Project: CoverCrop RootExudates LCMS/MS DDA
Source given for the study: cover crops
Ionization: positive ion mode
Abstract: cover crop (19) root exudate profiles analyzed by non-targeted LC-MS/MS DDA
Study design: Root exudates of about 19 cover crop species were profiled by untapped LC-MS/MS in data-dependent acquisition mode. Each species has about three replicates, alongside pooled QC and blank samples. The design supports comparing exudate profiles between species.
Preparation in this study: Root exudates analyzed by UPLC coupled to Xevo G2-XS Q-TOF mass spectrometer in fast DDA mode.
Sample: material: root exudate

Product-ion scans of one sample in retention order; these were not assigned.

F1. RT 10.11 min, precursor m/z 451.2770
strong (>30%): 371.166
medium (5-30%): 123.093 125.101 157.104 173.166 221.130 287.169 295.156 330.277 352.144 389.288 391.318 406.181 411.200

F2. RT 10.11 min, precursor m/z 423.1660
strong (>30%): 383.204
medium (5-30%): 280.286 281.136 327.141 383.223
weak (<5%): 137.141 259.112 309.143 315.188 337.198 365.225 377.168 405.267

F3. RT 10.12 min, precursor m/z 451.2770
strong (>30%): 371.161
medium (5-30%): 120.096 163.129 179.079 196.073 197.071 202.100 239.106 240.157 260.146 405.272 407.298 415.308 451.276

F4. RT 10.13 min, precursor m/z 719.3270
strong (>30%): 371.166 719.327
medium (5-30%): 209.128 243.232 372.166 418.800 420.175 515.238 546.902 578.325 604.500 661.385 673.187 702.494

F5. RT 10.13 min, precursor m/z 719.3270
strong (>30%): 219.120 371.166 387.257
medium (5-30%): 222.151 241.069 438.232 490.227 505.314 509.291 562.263 588.221 632.020 649.208 673.259

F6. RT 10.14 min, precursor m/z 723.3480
strong (>30%): 133.090 139.079 236.938 281.103 491.083 494.331 550.843 572.767 602.358 626.491 683.329 705.320 706.334 706.492

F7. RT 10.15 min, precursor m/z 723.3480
strong (>30%): 723.353
medium (5-30%): 112.090 229.052 371.283 377.285 461.139 465.166 518.225 596.782 627.621 662.185 665.361 683.348 706.346

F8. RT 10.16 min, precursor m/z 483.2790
strong (>30%): 144.075 218.050 289.120 289.216 293.244 297.001 339.935 397.039 406.191 412.230 438.268 443.227 447.232 452.201

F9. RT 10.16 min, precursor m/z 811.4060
strong (>30%): 811.413
medium (5-30%): 179.108 336.236 384.257 438.154 630.289 676.004 680.603 716.451 779.973 789.731 794.525 802.375 804.917

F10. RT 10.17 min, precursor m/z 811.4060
strong (>30%): 811.408
medium (5-30%): 426.308 438.262 596.284 781.351 794.545
weak (<5%): 386.191 435.735 444.254 557.073 645.173 668.355 722.371 765.414

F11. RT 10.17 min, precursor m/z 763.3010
strong (>30%): 763.302
medium (5-30%): 160.081 207.068 305.099 371.158 395.156 407.193 429.065 475.157 523.183 562.822 584.821 609.144 702.869

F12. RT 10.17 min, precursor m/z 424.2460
strong (>30%): 383.199 383.215
medium (5-30%): 199.036 240.273 268.122 300.836 327.134 327.150 361.293 366.408 384.217 407.209
weak (<5%): 206.166 281.146

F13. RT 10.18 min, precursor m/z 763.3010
strong (>30%): 89.061 235.131 245.142 318.206 433.295 458.268 498.288 561.399 569.147 662.530 668.757 711.808 722.245 755.430

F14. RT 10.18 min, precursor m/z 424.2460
strong (>30%): 383.205 384.211
medium (5-30%): 102.094 128.058 193.054 193.064 228.985 237.180 267.124 281.137 327.133 327.147 383.228
weak (<5%): 83.090

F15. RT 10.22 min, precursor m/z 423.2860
strong (>30%): 383.204
medium (5-30%): 263.170 267.120 281.189 282.188 327.138 337.211 376.320 377.336 383.156 383.224 384.216
weak (<5%): 172.104 376.335

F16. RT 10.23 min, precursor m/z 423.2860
strong (>30%): 383.206
medium (5-30%): 206.165 247.190 263.175 264.181 267.115 281.181 327.135 376.312 376.324 383.163
weak (<5%): 91.059 291.237 309.141

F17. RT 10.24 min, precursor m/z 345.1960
strong (>30%): 95.085 123.120 129.037 160.004 177.128 203.110 218.186 268.153 287.248 295.233 309.246 327.263 328.309 345.197

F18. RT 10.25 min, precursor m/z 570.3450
strong (>30%): 133.099 163.081 227.121 229.751 283.035 371.167 445.102 529.177
medium (5-30%): 89.061 267.193 283.263 372.162 512.356 538.282

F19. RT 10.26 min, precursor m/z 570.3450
strong (>30%): 59.056 90.070 183.139 200.869 327.051 397.217 409.230 410.167 424.304 485.164 503.261 527.434 552.365 556.783

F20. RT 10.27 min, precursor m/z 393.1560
strong (>30%): 91.060 109.108 208.030 211.077 237.117 263.226 277.117 290.225 298.122 306.912 312.080 353.192 353.248 393.158

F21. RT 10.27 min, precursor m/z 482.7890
strong (>30%): 85.100 106.077 119.085 125.095 133.106 147.081 195.132 282.163 290.111 303.121 360.854 371.060 429.300 442.308

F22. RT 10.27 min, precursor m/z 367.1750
strong (>30%): 327.229
medium (5-30%): 91.053 92.069 105.078 119.084 119.092 136.049 229.154 326.255
weak (<5%): 123.124 171.096 205.098 215.026 296.202

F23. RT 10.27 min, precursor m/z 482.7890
strong (>30%): 85.099 175.101 192.072 225.035 254.935 271.124 359.173 417.229 438.350 443.248 449.914 453.702 466.270 482.784

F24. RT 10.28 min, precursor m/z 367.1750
strong (>30%): 119.086 327.228
medium (5-30%): 93.074 112.125 130.068 163.057 183.081 206.113 233.097 284.004 285.153 326.954 327.085 338.357

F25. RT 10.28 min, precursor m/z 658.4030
strong (>30%): 151.078 152.046 275.200 295.110 330.190 400.280 459.284 459.305 488.086 517.316 564.270 568.299 613.342 618.378

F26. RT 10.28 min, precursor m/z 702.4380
strong (>30%): 702.442
medium (5-30%): 237.106 259.127 316.228 461.819 498.891 529.319 532.219 591.250 646.062
weak (<5%): 405.426 601.273 638.337 654.874

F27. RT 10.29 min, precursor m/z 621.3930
strong (>30%): 387.147 581.260 583.339 621.395
medium (5-30%): 127.075 317.136 439.145 491.142 503.093 520.254 540.263 573.190 581.284 591.265

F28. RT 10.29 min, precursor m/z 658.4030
strong (>30%): 133.086 191.042 248.133 251.207 371.160 409.262 421.128 431.756 450.222 473.134 508.292 586.004 612.353 613.200

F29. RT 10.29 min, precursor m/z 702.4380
strong (>30%): 702.435
medium (5-30%): 237.092 355.088 420.293 423.147 453.196 479.065 491.107 499.964 526.318 533.144 538.946 585.411 620.923

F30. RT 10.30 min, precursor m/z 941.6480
strong (>30%): 941.646
medium (5-30%): 335.250 441.275 474.727 564.013 568.551 687.252 717.334 860.287 891.428 925.625 933.518 937.206 939.252

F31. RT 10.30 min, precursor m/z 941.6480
strong (>30%): 941.647
medium (5-30%): 133.081 175.090 235.132 309.205 476.210 583.330 704.453 728.791 805.319 833.037 843.180 853.354 922.474

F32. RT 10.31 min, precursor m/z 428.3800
strong (>30%): 339.328
medium (5-30%): 255.248 340.322 340.340
weak (<5%): 122.078 371.164 373.141

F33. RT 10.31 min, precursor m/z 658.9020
strong (>30%): 89.060 133.081 221.139 304.166 358.033 367.202 421.284 433.135 470.423 511.318 550.256 553.159 597.297 640.392

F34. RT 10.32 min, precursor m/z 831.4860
strong (>30%): 175.135 831.498
medium (5-30%): 117.087 117.093 233.171 291.222 328.165 361.225 479.830 483.229 553.209 593.970 628.281 790.500

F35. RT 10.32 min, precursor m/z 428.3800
strong (>30%): 339.326
medium (5-30%): 339.347 340.327 340.344 371.169

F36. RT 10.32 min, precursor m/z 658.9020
strong (>30%): 177.105 247.209 341.202 365.144 372.138 390.178 415.176 493.600 549.195 562.285 594.847 618.279 628.274 638.803

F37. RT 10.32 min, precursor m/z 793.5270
strong (>30%): 793.528
medium (5-30%): 379.104 415.256 429.133 559.335 564.330 598.450 614.287 639.982 681.378 685.259 710.805 752.932 778.411

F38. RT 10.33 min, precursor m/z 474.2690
strong (>30%): 107.089 109.105 133.098 170.996 178.086 288.158 310.244 351.180 384.098 392.334 427.238 433.146 456.280 456.314

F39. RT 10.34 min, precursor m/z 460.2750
strong (>30%): 135.077 148.085 211.079 237.134 277.168 308.094 312.178 333.166 342.337 350.199 376.320 403.297 431.145 451.274

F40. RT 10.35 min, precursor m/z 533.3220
strong (>30%): 110.059 225.205 245.201 246.193 276.124 317.265 337.207 360.261 369.141 378.185 413.818 449.323 476.273 498.349

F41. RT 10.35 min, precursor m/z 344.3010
strong (>30%): 119.095 155.101 158.909 168.880 171.077 185.141 188.011 189.143 192.193 221.015 299.127 303.246 304.286 326.312

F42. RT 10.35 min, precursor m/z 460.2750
strong (>30%): 121.107 159.119 193.074 209.119 254.158 333.211 359.068 363.181 376.326 397.151 400.132 403.281 421.261 424.187

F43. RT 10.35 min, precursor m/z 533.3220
strong (>30%): 119.088 165.095 254.801 323.227 362.268 363.969 366.304 443.315 455.355 460.378 467.123 475.330 489.356 525.819

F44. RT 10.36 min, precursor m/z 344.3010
strong (>30%): 88.076 106.092 121.033 255.070 256.121 266.148
medium (5-30%): 81.068 91.055 101.056 148.112 180.880 217.047 229.127 298.250

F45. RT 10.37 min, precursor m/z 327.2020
strong (>30%): 69.075 77.045 92.061 109.102 111.119 167.091 170.084 181.874 204.889 205.088 227.872 286.099 309.239 311.163

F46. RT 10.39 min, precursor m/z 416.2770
strong (>30%): 255.211 318.155 359.226 375.310 376.321 389.303
medium (5-30%): 190.155 207.109 247.174 273.112 277.145 325.034 335.844 356.303

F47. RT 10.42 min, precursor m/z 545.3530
strong (>30%): 505.283 505.297
medium (5-30%): 165.093 178.092 209.126 289.149 332.235 359.227 384.175 429.302 458.329 504.354 506.293 524.834

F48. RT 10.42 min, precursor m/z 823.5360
strong (>30%): 823.548
medium (5-30%): 131.077 159.073 181.088 362.294 376.710 398.883 470.210 591.375 597.374 807.542 815.007 816.195 818.737

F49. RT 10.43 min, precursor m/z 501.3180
strong (>30%): 301.141 501.320
medium (5-30%): 173.940 184.887 245.115 271.201 341.070 342.247 381.278 404.315 422.345 448.240 457.292 483.294

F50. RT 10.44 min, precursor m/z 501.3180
strong (>30%): 106.040 140.078 155.039 215.107 250.218 301.138 325.138 373.143 373.246 379.157 414.138 415.260 437.310 485.359

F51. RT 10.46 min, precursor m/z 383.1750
strong (>30%): 164.934 207.053 212.054 220.126 254.876 262.122 265.262 267.124 267.136 277.189 281.149 315.195 327.146 343.211

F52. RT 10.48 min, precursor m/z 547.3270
strong (>30%): 211.090 261.122 264.171 269.869 289.160 295.154 307.949 310.025 365.279 376.330 445.177 448.318 469.556 547.325

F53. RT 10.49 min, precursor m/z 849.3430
strong (>30%): 665.024 849.354
medium (5-30%): 174.119 234.183 254.975 329.137 336.272 477.107 631.271 708.365 783.019 814.041 814.314 831.456

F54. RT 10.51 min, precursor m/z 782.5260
strong (>30%): 782.537
medium (5-30%): 257.124 282.147 302.090 306.185 356.164 391.843 502.217 598.223 603.718 713.368 728.256 736.525 755.310

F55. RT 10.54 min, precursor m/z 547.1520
strong (>30%): 83.093 125.057 218.162 237.182 242.862 261.117 283.124 385.093 392.184 400.249 450.237 466.973 507.235 529.462

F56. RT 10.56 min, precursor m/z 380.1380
strong (>30%): 121.103 146.063 149.101 155.087 157.017 181.076 207.106 208.994 219.991 235.078 280.183 298.276 333.184 341.027

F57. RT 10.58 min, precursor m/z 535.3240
strong (>30%): 123.038 123.116 134.108 145.052 215.058 265.176 275.954 321.135 345.257 401.230 406.147 489.320 495.350 535.316

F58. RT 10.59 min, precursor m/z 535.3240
strong (>30%): 57.070 113.048 130.046 175.153 206.884 265.134 293.064 310.041 442.175 491.341 495.129 495.278 495.328 497.759

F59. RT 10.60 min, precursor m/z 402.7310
strong (>30%): 84.958 91.054 95.092 133.102 147.122 231.027 304.255 319.229 321.341 331.228 361.215 362.233 363.260 363.274

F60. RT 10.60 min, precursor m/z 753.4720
strong (>30%): 160.082 221.140 285.111 342.212 383.930 384.122 469.150 542.437 595.427 672.062 688.423 702.372 725.956 735.375
